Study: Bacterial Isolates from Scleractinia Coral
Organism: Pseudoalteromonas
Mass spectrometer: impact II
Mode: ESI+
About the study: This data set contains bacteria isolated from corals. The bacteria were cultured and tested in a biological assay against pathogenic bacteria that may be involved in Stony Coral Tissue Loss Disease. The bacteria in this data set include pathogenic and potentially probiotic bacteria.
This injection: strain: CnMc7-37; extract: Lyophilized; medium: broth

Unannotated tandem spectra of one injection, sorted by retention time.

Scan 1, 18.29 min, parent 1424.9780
278.2489;3% 547.4722;100% 688.4897;28% 706.4990;34% 1424.9755;17%
